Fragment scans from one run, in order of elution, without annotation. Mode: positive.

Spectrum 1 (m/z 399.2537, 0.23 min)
81.0725 <0.30>, 83.0522 <0.21>, 83.0877 <0.36>, 95.0872 <0.24>, 98.9856 <0.27>, 199.0751 <0.23>, 283.2641 <0.90>, 296.2966 <1.00>, 297.3000 <0.36>, 311.2966 <0.98>, 312.2970 <0.34>, 332.2182 <0.35>, 397.2934 <0.22>, 399.2544 <0.49>.

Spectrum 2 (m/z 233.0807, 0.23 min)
89.9080 <0.15>, 91.9054 <0.16>, 105.0355 <0.15>, 131.9653 <0.21>, 135.0007 <0.21>, 137.0300 <0.19>, 148.9458 <0.14>, 149.9736 <1.00>, 150.9718 <0.64>, 167.9836 <0.72>, 168.9809 <0.34>, 172.9871 <0.17>, 193.0401 <0.15>, 233.0797 <0.18>.

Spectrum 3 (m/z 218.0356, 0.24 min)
81.0733 <0.02>, 90.9509 <0.03>, 95.0502 <0.05>, 98.9778 <0.44>, 116.9893 <0.46>, 132.9622 <0.03>, 134.9987 <0.69>, 150.9698 <0.04>, 153.0091 <1.00>, 158.0130 <0.02>, 168.9833 <0.04>, 170.9824 <0.03>, 171.0192 <0.09>, 195.0179 <0.03>.

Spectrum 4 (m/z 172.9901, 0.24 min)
88.9713 <0.14>, 89.9088 <0.10>, 90.9051 <0.21>, 90.9498 <0.28>, 108.9147 <0.11>, 108.9610 <0.45>, 126.9711 <0.17>, 131.9637 <0.31>, 132.9620 <0.18>, 135.0013 <0.10>, 149.9745 <0.83>, 150.9715 <1.00>, 167.9840 <0.73>, 168.9823 <0.47>.

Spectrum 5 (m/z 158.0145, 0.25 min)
74.9352 <0.02>, 89.9655 <0.02>, 98.9778 <0.53>, 116.9884 <0.61>, 134.9993 <0.84>, 135.9995 <0.02>, 149.9741 <0.02>, 151.0290 <0.02>, 152.9714 <0.02>, 153.0088 <1.00>, 154.0137 <0.02>.

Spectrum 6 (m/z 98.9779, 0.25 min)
74.9409 <0.21>, 74.9776 <1.00>, 87.0124 <0.32>, 89.9643 <0.12>, 90.9456 <0.23>, 92.9493 <0.15>, 93.0098 <0.65>, 95.9172 <0.11>, 96.0238 <0.14>, 96.0511 <0.08>, 96.0853 <0.08>, 97.0328 <0.34>, 97.0781 <0.11>, 98.9761 <0.83>.

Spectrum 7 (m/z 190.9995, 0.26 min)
90.9065 <0.16>, 90.9511 <0.51>, 95.0869 <0.06>, 107.9530 <0.06>, 108.9611 <0.25>, 119.9653 <0.05>, 131.9719 <0.09>, 132.9594 <0.25>, 135.1147 <0.05>, 149.9709 <0.16>, 150.9702 <1.00>, 155.0258 <0.07>, 167.9841 <0.30>, 168.9811 <0.51>.

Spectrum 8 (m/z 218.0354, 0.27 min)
90.9509 <0.06>, 95.0511 <0.08>, 98.9780 <0.32>, 105.0468 <0.04>, 116.9888 <0.49>, 132.9641 <0.04>, 134.9993 <0.66>, 135.9997 <0.04>, 150.9703 <0.11>, 151.0299 <0.04>, 153.0089 <1.00>, 154.0156 <0.05>, 168.9832 <0.07>, 171.0176 <0.09>.

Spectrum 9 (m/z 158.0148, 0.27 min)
74.9423 <0.06>, 74.9783 <0.05>, 79.0629 <0.03>, 83.0537 <0.02>, 90.9506 <0.04>, 98.0647 <0.03>, 98.9777 <0.44>, 114.0600 <0.03>, 116.9881 <0.43>, 134.9994 <0.64>, 139.1181 <0.05>, 150.9698 <0.04>, 153.0087 <1.00>, 158.0142 <0.03>.

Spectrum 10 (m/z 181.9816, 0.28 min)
79.0571 <0.16>, 98.9799 <0.24>, 100.9960 <0.13>, 116.9870 <0.23>, 118.9476 <0.13>, 121.0353 <0.11>, 121.9671 <0.25>, 135.0002 <0.43>, 137.0295 <0.81>, 139.0238 <0.36>, 149.0661 <0.11>, 153.0097 <1.00>, 155.9776 <0.14>, 158.9727 <0.15>.

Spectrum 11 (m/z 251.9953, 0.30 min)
90.9482 <0.32>, 108.9613 <0.28>, 125.9645 <0.19>, 132.9592 <0.22>, 148.9778 <0.16>, 150.9729 <0.77>, 153.0108 <0.17>, 166.9827 <0.16>, 168.9798 <0.36>, 186.9400 <0.29>, 203.9391 <1.00>, 204.9515 <0.79>, 205.9441 <0.26>, 227.9414 <0.30>.

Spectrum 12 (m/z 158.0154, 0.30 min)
83.0518 <0.05>, 90.9540 <0.05>, 91.0555 <0.06>, 93.9586 <0.06>, 96.0532 <0.05>, 97.1047 <0.09>, 98.9782 <0.53>, 99.0429 <0.05>, 106.9702 <0.05>, 108.9626 <0.09>, 116.9884 <0.47>, 134.9994 <0.62>, 135.9720 <0.06>, 153.0094 <1.00>.

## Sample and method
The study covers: Mus musculus, Leishmania major
Acquired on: maXis
Title: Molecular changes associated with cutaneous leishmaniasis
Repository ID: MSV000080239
